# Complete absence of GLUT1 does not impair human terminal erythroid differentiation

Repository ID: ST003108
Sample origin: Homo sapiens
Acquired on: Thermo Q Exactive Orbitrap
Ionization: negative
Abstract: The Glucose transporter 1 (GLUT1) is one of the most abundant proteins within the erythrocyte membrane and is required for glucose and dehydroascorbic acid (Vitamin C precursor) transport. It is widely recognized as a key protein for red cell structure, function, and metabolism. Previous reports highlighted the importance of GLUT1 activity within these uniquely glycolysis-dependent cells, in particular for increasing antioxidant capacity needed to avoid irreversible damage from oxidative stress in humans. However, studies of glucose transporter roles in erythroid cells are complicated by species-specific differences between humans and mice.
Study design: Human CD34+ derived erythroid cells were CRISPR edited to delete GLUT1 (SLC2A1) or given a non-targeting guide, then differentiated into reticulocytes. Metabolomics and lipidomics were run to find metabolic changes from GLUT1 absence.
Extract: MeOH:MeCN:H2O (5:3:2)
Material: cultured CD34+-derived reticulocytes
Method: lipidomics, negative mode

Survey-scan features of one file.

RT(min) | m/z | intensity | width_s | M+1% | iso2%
0.30 | 551.0325 | 6.1e6 | 5 | 17 | -
0.30 | 282.9578 | 5.2e6 | 6 | - | -
0.30 | 444.9849 | 4.8e6 | 5 | - | -
0.30 | 403.0001 | 4.7e6 | 5 | 12 | 6
0.30 | 485.0033 | 3.8e6 | 5 | 13 | -
0.30 | 567.0064 | 3.5e6 | 5 | 14 | 8
0.30 | 526.9880 | 3.5e6 | 5 | 15 | 25
0.30 | 364.9608 | 3.2e6 | 6 | 6 | -
0.30 | 633.0358 | 3.0e6 | 4 | 18 | -
0.30 | 178.9718 | 2.6e6 | 8 | - | -
0.30 | 542.9620 | 2.6e6 | 5 | 14 | 40
0.30 | 378.9558 | 2.5e6 | 6 | - | -
0.30 | 608.9915 | 2.5e6 | 5 | 12 | 26
0.30 | 460.9589 | 2.5e6 | 6 | 11 | 42
0.30 | 649.0097 | 2.3e6 | 4 | 21 | -
0.30 | 624.9652 | 1.9e6 | 4 | 19 | 35
0.30 | 298.9316 | 1.8e6 | 6 | - | -
0.30 | 446.9819 | 1.6e6 | 5 | - | -
0.30 | 690.9944 | 1.6e6 | 4 | - | -
0.30 | 446.9640 | 1.5e6 | 6 | - | -
0.30 | 706.9685 | 1.5e6 | 4 | - | -
0.30 | 715.0391 | 1.5e6 | 4 | - | -
0.30 | 518.9175 | 1.4e6 | 5 | - | -
0.30 | 380.9348 | 1.4e6 | 5 | - | -
0.30 | 731.0132 | 1.4e6 | 4 | - | -
0.30 | 422.9197 | 1.3e6 | 6 | - | -
0.30 | 600.9209 | 1.3e6 | 5 | - | -
0.30 | 200.9539 | 1.2e6 | 6 | - | -
0.30 | 296.9525 | 1.2e6 | 6 | - | -
0.30 | 462.9381 | 1.0e6 | 5 | - | -
0.30 | 788.9717 | 1.0e6 | 4 | - | -
0.30 | 380.9530 | 1.0e6 | 6 | - | -
0.30 | 682.9240 | 9.7e5 | 5 | - | -
0.30 | 558.9359 | 8.6e5 | 5 | - | -
0.30 | 640.9391 | 8.6e5 | 4 | - | -
0.30 | 528.9667 | 8.4e5 | 4 | - | -
0.30 | 722.9426 | 8.2e5 | 4 | - | -
0.30 | 544.9405 | 7.5e5 | 5 | - | -
0.30 | 764.9271 | 7.3e5 | 4 | - | -
0.30 | 438.8935 | 6.8e5 | 6 | - | -
0.30 | 504.9225 | 6.5e5 | 6 | - | -
0.30 | 684.9232 | 6.4e5 | 4 | - | -
0.30 | 260.9758 | 6.3e5 | 6 | - | -
0.30 | 616.8948 | 5.8e5 | 4 | - | -
0.30 | 476.9327 | 5.5e5 | 5 | - | -
0.30 | 797.0426 | 5.4e5 | 7 | - | -
0.30 | 698.8979 | 5.4e5 | 4 | - | -
0.30 | 708.9689 | 5.2e5 | 4 | - | -
0.30 | 772.9976 | 5.0e5 | 5 | - | -
0.30 | 846.9302 | 4.9e5 | 4 | - | -
0.30 | 298.9497 | 4.9e5 | 5 | - | -
0.30 | 748.9536 | 4.8e5 | 4 | - | -
0.30 | 632.9526 | 4.7e5 | 5 | - | -
0.30 | 618.8929 | 4.7e5 | 4 | - | -
0.30 | 766.9254 | 4.6e5 | 4 | - | -
0.30 | 394.9296 | 4.5e5 | 5 | - | -
0.30 | 692.9944 | 4.3e5 | 4 | - | -
0.30 | 700.8959 | 4.0e5 | 4 | - | -
0.30 | 536.8876 | 3.7e5 | 5 | - | -
0.30 | 560.9325 | 3.5e5 | 5 | - | -
0.30 | 780.9003 | 3.5e5 | 5 | - | -
0.30 | 642.9385 | 3.3e5 | 4 | - | -
0.30 | 690.9115 | 3.1e5 | 5 | - | -
0.30 | 610.9669 | 3.0e5 | 4 | - | -
0.30 | 396.9088 | 3.0e5 | 5 | - | -
0.30 | 602.8977 | 2.8e5 | 4 | - | -
0.30 | 358.8877 | 2.7e5 | 6 | - | -
0.30 | 373.0107 | 2.7e5 | 5 | - | -
0.30 | 682.8411 | 2.6e5 | 5 | - | -
0.30 | 204.1235 | 2.5e5 | 4 | - | -
0.30 | 838.8596 | 2.1e5 | 4 | - | -
0.30 | 153.0158 | 1.8e5 | 4 | - | -
0.32 | 141.0157 | 5.3e7 | 7 | 4 | 1
0.32 | 320.9971 | 2.8e6 | 5 | - | -
0.32 | 156.9898 | 1.8e6 | 7 | - | -
0.32 | 582.9803 | 9.2e5 | 5 | - | -
0.32 | 500.9774 | 8.7e5 | 5 | - | -
0.32 | 664.9836 | 8.3e5 | 5 | - | -
0.32 | 418.9742 | 7.6e5 | 5 | - | -
0.32 | 238.9937 | 7.0e5 | 5 | - | -
0.32 | 345.0156 | 6.3e5 | 6 | - | -
0.32 | 813.0160 | 5.6e5 | 5 | - | -
0.32 | 730.9296 | 4.8e5 | 4 | - | -
0.32 | 171.1017 | 4.6e5 | 5 | - | -
0.32 | 746.9867 | 4.5e5 | 5 | - | -
0.32 | 566.9226 | 4.4e5 | 4 | - | -
0.32 | 648.9268 | 4.4e5 | 5 | - | -
0.32 | 706.8853 | 4.2e5 | 5 | - | -
0.32 | 263.0124 | 4.1e5 | 4 | - | -
0.32 | 427.0179 | 4.0e5 | 4 | - | -
0.32 | 624.8815 | 3.7e5 | 5 | - | -
0.32 | 812.9339 | 3.4e5 | 4 | - | -
0.32 | 664.9003 | 3.3e5 | 4 | - | -
0.32 | 410.9872 | 3.1e5 | 4 | - | -
0.32 | 167.1068 | 2.9e5 | 4 | - | -
0.32 | 590.9674 | 2.9e5 | 4 | - | -
0.32 | 574.9937 | 2.8e5 | 4 | - | -
0.32 | 291.0077 | 2.6e5 | 5 | - | -
0.32 | 672.9710 | 2.6e5 | 4 | - | -
0.32 | 509.0215 | 2.4e5 | 4 | - | -
